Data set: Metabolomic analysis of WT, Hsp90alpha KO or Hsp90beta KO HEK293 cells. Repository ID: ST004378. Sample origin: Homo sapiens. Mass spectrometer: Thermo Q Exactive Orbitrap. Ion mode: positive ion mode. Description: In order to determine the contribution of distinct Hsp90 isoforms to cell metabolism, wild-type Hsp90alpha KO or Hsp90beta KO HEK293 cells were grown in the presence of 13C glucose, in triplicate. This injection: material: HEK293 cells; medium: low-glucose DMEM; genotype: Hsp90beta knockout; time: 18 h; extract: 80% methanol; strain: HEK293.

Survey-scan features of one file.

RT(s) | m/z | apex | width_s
790 | 367.075 | 5.9e4 | 16
790 | 368.103 | 5.0e4 | 16
790 | 368.078 | 2.9e4 | 11
790 | 165.102 | 2.7e4 | 23
791 | 343.234 | 3.9e4 | 26
791 | 607.984 | 3.4e4 | 21
791 | 179.128 | 3.0e4 | 40
793 | 684.953 | 4.0e4 | 21
793 | 370.085 | 3.6e4 | 16
793 | 671.058 | 2.7e4 | 21
794 | 585.092 | 6.0e4 | 16
794 | 727.927 | 4.9e4 | 28
794 | 606.982 | 4.0e4 | 22
794 | 366.096 | 3.9e4 | 13
794 | 633.019 | 3.6e4 | 18
794 | 207.078 | 3.2e4 | 20
794 | 203.007 | 3.1e4 | 23
794 | 142.097 | 2.7e4 | 27
795 | 627.948 | 3.3e5 | 21
795 | 589.992 | 1.2e5 | 16
795 | 261.037 | 1.1e5 | 28
795 | 632.965 | 9.7e4 | 20
795 | 267.057 | 9.2e4 | 16
795 | 126.998 | 9.2e4 | 16
795 | 260.010 | 7.9e4 | 21
795 | 586.094 | 7.3e4 | 16
795 | 610.996 | 6.0e4 | 25
795 | 279.005 | 5.7e4 | 18
795 | 529.043 | 4.5e4 | 18
795 | 180.044 | 3.7e4 | 22
795 | 533.984 | 3.7e4 | 13
795 | 226.048 | 3.0e4 | 13
795 | 127.039 | 2.6e4 | 12
796 | 241.049 | 3.2e5 | 21
796 | 546.998 | 2.2e5 | 17
796 | 140.002 | 1.9e5 | 20
796 | 534.985 | 1.7e5 | 15
796 | 593.118 | 1.6e5 | 16
796 | 586.976 | 1.5e5 | 17
796 | 284.083 | 1.3e5 | 16
796 | 200.023 | 1.2e5 | 20
796 | 587.098 | 1.0e5 | 17
796 | 357.249 | 1.0e5 | 23
796 | 199.039 | 9.1e4 | 21
796 | 263.027 | 5.8e4 | 23
796 | 231.036 | 5.7e4 | 13
796 | 249.046 | 5.4e4 | 16
796 | 628.001 | 5.3e4 | 13
796 | 183.061 | 4.7e4 | 13
796 | 208.075 | 4.7e4 | 23
796 | 185.021 | 4.2e4 | 18
796 | 304.134 | 3.1e4 | 10
796 | 318.040 | 2.9e4 | 15
798 | 189.160 | 3.5e5 | 17
798 | 530.046 | 2.8e5 | 17
798 | 589.105 | 2.5e5 | 16
798 | 592.115 | 2.2e5 | 17
798 | 594.122 | 1.1e5 | 16
798 | 278.063 | 9.6e4 | 17
798 | 218.984 | 8.6e4 | 20
798 | 631.020 | 8.5e4 | 17
798 | 528.039 | 7.7e4 | 20
798 | 552.016 | 5.7e4 | 15
798 | 643.926 | 5.0e4 | 23
798 | 573.081 | 4.4e4 | 16
798 | 137.059 | 4.4e4 | 17
798 | 774.052 | 3.6e4 | 13
798 | 133.059 | 3.5e4 | 15
798 | 321.129 | 3.1e4 | 11
798 | 300.645 | 3.0e4 | 111
798 | 337.090 | 2.9e4 | 20
798 | 124.024 | 2.8e4 | 22
798 | 513.059 | 2.6e4 | 13
799 | 206.077 | 3.1e5 | 26
799 | 584.088 | 2.1e5 | 17
799 | 508.034 | 8.6e4 | 15
799 | 589.008 | 6.3e4 | 15
799 | 324.139 | 5.2e4 | 13
799 | 578.098 | 3.2e4 | 17
799 | 646.997 | 3.1e4 | 13
799 | 240.065 | 3.0e4 | 17
799 | 127.623 | 2.9e4 | 13
799 | 258.110 | 2.6e4 | 13
800 | 252.110 | 7.8e4 | 30
800 | 139.018 | 5.3e4 | 18
800 | 538.083 | 4.6e4 | 12
800 | 71.727 | 4.2e4 | 25
800 | 545.948 | 3.6e4 | 15
800 | 597.130 | 3.5e4 | 15
800 | 166.054 | 3.0e4 | 18
801 | 247.094 | 2.8e5 | 33
801 | 280.113 | 2.4e5 | 14
801 | 194.085 | 1.0e5 | 73
801 | 142.086 | 4.7e4 | 325
801 | 251.185 | 3.2e4 | 136
802 | 551.953 | 3.1e4 | 15
802 | 150.091 | 3.0e4 | 315
804 | 364.101 | 3.0e4 | 17
805 | 248.097 | 3.3e4 | 36
805 | 199.108 | 2.6e4 | 317
806 | 912.004 | 1.2e5 | 12
806 | 195.977 | 6.0e4 | 20
806 | 915.014 | 4.7e4 | 12
806 | 97.028 | 3.2e4 | 16
806 | 933.981 | 2.9e4 | 14
806 | 922.037 | 2.8e4 | 11
807 | 407.015 | 3.0e5 | 17
807 | 426.049 | 2.3e5 | 17
807 | 917.021 | 1.3e5 | 14
807 | 502.986 | 7.0e4 | 16
807 | 938.999 | 3.7e4 | 16
807 | 294.128 | 3.4e4 | 37
807 | 159.076 | 2.6e4 | 246
809 | 408.019 | 2.4e5 | 21
809 | 409.022 | 1.2e5 | 22
809 | 814.026 | 2.6e4 | 10
810 | 831.053 | 2.8e4 | 10
811 | 744.082 | 2.9e5 | 16
811 | 426.991 | 1.7e5 | 16
811 | 749.099 | 6.2e4 | 15
811 | 430.001 | 5.7e4 | 14
812 | 428.998 | 6.4e4 | 14
814 | 432.008 | 1.7e5 | 16
814 | 177.051 | 1.3e5 | 11
814 | 645.130 | 3.8e4 | 14
814 | 448.973 | 2.8e4 | 8
814 | 431.004 | 2.7e4 | 11
815 | 134.045 | 9.2e4 | 11
815 | 362.062 | 6.9e4 | 15
815 | 199.032 | 3.5e4 | 10
815 | 427.995 | 3.0e4 | 12
817 | 263.087 | 6.5e4 | 14
819 | 179.048 | 7.5e4 | 15
819 | 348.140 | 4.5e4 | 19
820 | 176.037 | 2.9e4 | 16
820 | 290.098 | 2.8e4 | 21
820 | 108.057 | 2.7e4 | 253
821 | 351.150 | 7.7e4 | 16
822 | 250.083 | 1.0e5 | 23
822 | 273.998 | 4.7e4 | 16
824 | 407.035 | 2.0e5 | 16
824 | 502.002 | 2.7e4 | 18
824 | 184.060 | 2.7e4 | 36
825 | 292.009 | 2.7e5 | 16
825 | 408.038 | 9.4e4 | 16
825 | 112.050 | 7.6e4 | 27
825 | 733.116 | 3.1e4 | 19
825 | 153.287 | 3.0e4 | 15
826 | 426.007 | 1.8e5 | 21
826 | 431.024 | 6.8e4 | 20
826 | 274.014 | 5.9e4 | 18
826 | 328.019 | 2.7e4 | 21
827 | 243.158 | 3.0e5 | 14
827 | 277.024 | 1.2e5 | 18
827 | 192.050 | 6.5e4 | 14
827 | 202.071 | 5.7e4 | 30
827 | 458.703 | 5.3e4 | 15
827 | 291.640 | 4.1e4 | 27
827 | 237.196 | 3.5e4 | 165
827 | 102.131 | 3.2e4 | 18
827 | 249.072 | 3.2e4 | 9
827 | 306.093 | 3.1e4 | 15
829 | 711.135 | 3.5e4 | 20
829 | 651.113 | 2.9e4 | 27
830 | 657.122 | 5.1e4 | 25
831 | 270.058 | 3.6e4 | 19
831 | 313.991 | 3.2e4 | 21
832 | 308.038 | 4.4e4 | 13
834 | 395.086 | 2.9e4 | 10
835 | 190.010 | 7.1e4 | 14
835 | 187.000 | 5.1e4 | 14
835 | 207.037 | 2.8e4 | 10
836 | 211.992 | 6.0e4 | 13
838 | 416.872 | 5.0e4 | 32
838 | 208.982 | 4.6e4 | 11
839 | 238.038 | 1.5e5 | 13
839 | 320.108 | 2.9e4 | 19
839 | 430.861 | 2.7e4 | 32
840 | 364.049 | 1.1e5 | 27
840 | 467.997 | 7.9e4 | 17
840 | 442.146 | 5.9e4 | 15
840 | 172.060 | 3.0e4 | 11
841 | 590.089 | 6.7e4 | 17
841 | 596.109 | 5.0e4 | 14
841 | 358.029 | 4.8e4 | 27
841 | 708.115 | 2.6e4 | 9
843 | 408.161 | 8.3e4 | 14
843 | 322.124 | 5.6e4 | 11
843 | 488.164 | 4.0e4 | 13
843 | 595.106 | 3.6e4 | 11
843 | 424.155 | 2.6e4 | 8
844 | 259.092 | 1.3e5 | 13
844 | 609.188 | 1.2e5 | 9
844 | 287.087 | 1.1e5 | 13
844 | 299.085 | 8.4e4 | 14
844 | 581.193 | 8.2e4 | 10
844 | 612.181 | 5.0e4 | 13
844 | 452.151 | 4.5e4 | 14
844 | 102.124 | 3.7e4 | 37
844 | 241.082 | 3.4e4 | 14
845 | 343.053 | 1.3e5 | 14
845 | 437.187 | 1.1e5 | 11
845 | 349.061 | 7.2e4 | 14
845 | 626.214 | 6.5e4 | 10
845 | 653.152 | 5.1e4 | 10
845 | 158.045 | 4.0e4 | 15
845 | 269.076 | 2.6e4 | 11
846 | 350.155 | 6.0e4 | 11
846 | 189.135 | 3.0e4 | 24
848 | 115.087 | 2.0e5 | 41
850 | 567.177 | 2.0e5 | 10
850 | 355.018 | 7.4e4 | 12
850 | 155.079 | 6.1e4 | 17
850 | 589.160 | 5.9e4 | 8
850 | 373.911 | 3.7e4 | 36
850 | 369.005 | 3.6e4 | 26
850 | 357.933 | 3.2e4 | 32
852 | 161.128 | 1.5e5 | 27
852 | 640.045 | 4.3e4 | 15
852 | 414.884 | 3.6e4 | 33
852 | 307.051 | 3.1e4 | 12
853 | 142.948 | 2.3e5 | 27
853 | 330.073 | 1.3e5 | 31
853 | 206.055 | 4.4e4 | 37
854 | 240.925 | 9.4e4 | 28
854 | 183.975 | 6.5e4 | 29
855 | 234.077 | 4.9e4 | 27
855 | 553.162 | 3.7e4 | 12
855 | 313.064 | 2.6e4 | 9
855 | 360.883 | 2.6e4 | 10
857 | 291.082 | 4.6e4 | 15
857 | 164.930 | 4.1e4 | 26
858 | 271.053 | 3.1e5 | 12
858 | 391.013 | 3.2e4 | 8
859 | 378.057 | 4.1e4 | 14
859 | 231.061 | 3.2e4 | 10
861 | 142.939 | 5.7e4 | 20
862 | 466.013 | 7.7e4 | 22
862 | 471.030 | 5.7e4 | 18
862 | 183.965 | 4.0e4 | 22
863 | 356.075 | 2.0e5 | 25
863 | 612.127 | 4.8e4 | 17
863 | 733.040 | 3.7e4 | 10
864 | 702.897 | 3.0e4 | 20
864 | 738.056 | 3.0e4 | 11
866 | 447.041 | 1.6e5 | 22
866 | 448.044 | 1.1e5 | 16
866 | 927.999 | 2.7e4 | 16
867 | 144.102 | 4.2e4 | 311
867 | 133.028 | 2.6e4 | 8
868 | 265.041 | 3.6e4 | 24
868 | 451.053 | 2.9e4 | 22
868 | 621.946 | 2.8e4 | 20
869 | 547.971 | 2.4e5 | 18
869 | 523.971 | 1.4e5 | 18
869 | 509.968 | 8.0e4 | 27
869 | 563.949 | 7.4e4 | 16
869 | 152.056 | 6.2e4 | 20
869 | 604.995 | 5.9e4 | 23
869 | 990.986 | 5.3e4 | 15
869 | 617.120 | 5.0e4 | 16
869 | 533.957 | 4.7e4 | 28
869 | 933.015 | 4.6e4 | 15
869 | 223.058 | 4.4e4 | 37
869 | 524.045 | 3.4e4 | 15
869 | 985.970 | 2.9e4 | 14
871 | 487.985 | 3.0e5 | 18
871 | 552.988 | 2.2e5 | 16
871 | 528.988 | 1.2e5 | 19
871 | 549.979 | 8.3e4 | 16
871 | 550.981 | 7.1e4 | 16
871 | 564.998 | 6.7e4 | 15
871 | 283.052 | 4.0e4 | 20
871 | 995.933 | 3.3e4 | 13
871 | 626.963 | 3.1e4 | 23
871 | 611.100 | 2.9e4 | 18
872 | 506.959 | 3.5e5 | 24
872 | 511.975 | 2.9e5 | 25
872 | 612.104 | 7.4e4 | 18
872 | 204.087 | 5.4e4 | 23
872 | 568.966 | 5.2e4 | 20
872 | 604.920 | 4.9e4 | 23
872 | 525.979 | 4.4e4 | 14
872 | 510.972 | 4.4e4 | 30
872 | 609.935 | 4.3e4 | 22
872 | 519.029 | 3.8e4 | 15
872 | 587.968 | 3.6e4 | 20
872 | 526.981 | 3.6e4 | 19
873 | 508.965 | 1.1e5 | 24
873 | 570.015 | 6.0e4 | 18
873 | 599.978 | 6.0e4 | 20
873 | 277.031 | 2.9e4 | 32
873 | 340.037 | 2.6e4 | 15
873 | 152.047 | 2.6e4 | 212
874 | 246.181 | 1.0e5 | 23
874 | 199.039 | 4.6e4 | 36
874 | 606.084 | 3.0e4 | 15
874 | 134.071 | 2.8e4 | 309
876 | 343.047 | 4.8e4 | 18
876 | 186.185 | 3.6e4 | 324
877 | 528.940 | 5.3e4 | 28
877 | 507.962 | 4.9e4 | 29
882 | 546.987 | 5.6e4 | 17
882 | 501.018 | 5.3e4 | 18
882 | 264.053 | 3.2e4 | 22
882 | 243.026 | 2.9e4 | 32
883 | 505.974 | 2.1e5 | 22
883 | 487.001 | 1.9e5 | 18
883 | 510.990 | 8.1e4 | 19
883 | 310.008 | 5.1e4 | 17
883 | 603.935 | 4.0e4 | 19
885 | 249.046 | 6.8e4 | 30
885 | 505.960 | 5.8e4 | 18
885 | 522.988 | 5.5e4 | 17
885 | 581.968 | 3.9e4 | 19
886 | 697.987 | 3.4e4 | 13
886 | 312.015 | 3.2e4 | 18
887 | 316.051 | 2.1e5 | 18
887 | 315.025 | 6.1e4 | 17
887 | 275.024 | 5.6e4 | 19
887 | 507.980 | 2.9e4 | 18
888 | 297.056 | 9.6e4 | 17
888 | 527.957 | 3.7e4 | 19
888 | 407.030 | 3.1e4 | 18
888 | 425.140 | 2.9e4 | 14
888 | 701.913 | 2.7e4 | 19
890 | 215.016 | 3.5e5 | 14
890 | 431.160 | 7.7e4 | 14
890 | 354.007 | 6.5e4 | 23
890 | 210.061 | 4.3e4 | 13
890 | 313.034 | 3.6e4 | 15
890 | 342.006 | 2.7e4 | 27
891 | 112.050 | 7.6e4 | 41
891 | 256.030 | 2.9e4 | 14
892 | 347.023 | 1.8e5 | 28
894 | 236.998 | 2.3e5 | 23
894 | 358.029 | 1.4e5 | 25
894 | 410.957 | 3.6e4 | 22
894 | 102.131 | 3.6e4 | 26
895 | 341.003 | 3.2e5 | 23
895 | 417.144 | 3.2e4 | 13
896 | 362.985 | 1.3e5 | 23
896 | 334.974 | 2.9e4 | 19
898 | 369.005 | 1.5e5 | 23
898 | 390.987 | 5.4e4 | 21
898 | 239.005 | 5.0e4 | 26
898 | 326.002 | 3.7e4 | 19
898 | 384.967 | 3.0e4 | 17
898 | 322.992 | 2.9e4 | 23
899 | 329.013 | 6.0e4 | 21
899 | 365.995 | 4.8e4 | 19
900 | 344.013 | 4.7e4 | 21
901 | 306.075 | 8.2e4 | 18
905 | 487.213 | 1.8e5 | 27
905 | 188.128 | 3.6e4 | 315
905 | 509.195 | 3.0e4 | 26
905 | 388.057 | 2.9e4 | 16
907 | 325.160 | 1.1e5 | 21
907 | 630.097 | 5.0e4 | 20
907 | 509.091 | 4.2e4 | 23
907 | 512.101 | 2.8e4 | 18
908 | 515.111 | 7.2e4 | 23
909 | 130.080 | 3.7e4 | 15
910 | 147.106 | 1.5e5 | 8
910 | 490.118 | 3.9e4 | 22
910 | 361.121 | 3.3e4 | 20
912 | 147.104 | 5.1e4 | 15
912 | 156.113 | 3.9e4 | 364
912 | 587.149 | 3.0e4 | 13
912 | 150.055 | 2.8e4 | 300
912 | 365.048 | 2.8e4 | 19
912 | 609.130 | 2.7e4 | 17
912 | 636.097 | 2.7e4 | 24
912 | 465.001 | 2.6e4 | 18
913 | 267.071 | 1.3e5 | 22
913 | 330.073 | 9.9e4 | 44
913 | 513.130 | 6.1e4 | 14
913 | 164.143 | 4.3e4 | 363
913 | 413.176 | 3.1e4 | 11
913 | 229.103 | 3.0e4 | 27
913 | 454.196 | 2.6e4 | 14
914 | 156.077 | 2.3e5 | 45
914 | 358.200 | 1.9e5 | 14
914 | 387.030 | 8.6e4 | 23
914 | 487.108 | 8.0e4 | 22
914 | 263.146 | 5.7e4 | 164
914 | 639.234 | 3.9e4 | 15
914 | 99.092 | 3.2e4 | 32
914 | 365.036 | 2.6e4 | 18
914 | 390.348 | 2.6e4 | 188
916 | 293.218 | 2.0e5 | 14
916 | 148.110 | 1.8e5 | 17
916 | 191.077 | 1.7e5 | 19
916 | 493.128 | 1.3e5 | 23
916 | 289.053 | 1.1e5 | 20
916 | 511.155 | 7.9e4 | 13
916 | 489.172 | 4.3e4 | 17
916 | 324.063 | 3.1e4 | 23
916 | 415.153 | 2.7e4 | 13
916 | 463.012 | 2.6e4 | 24
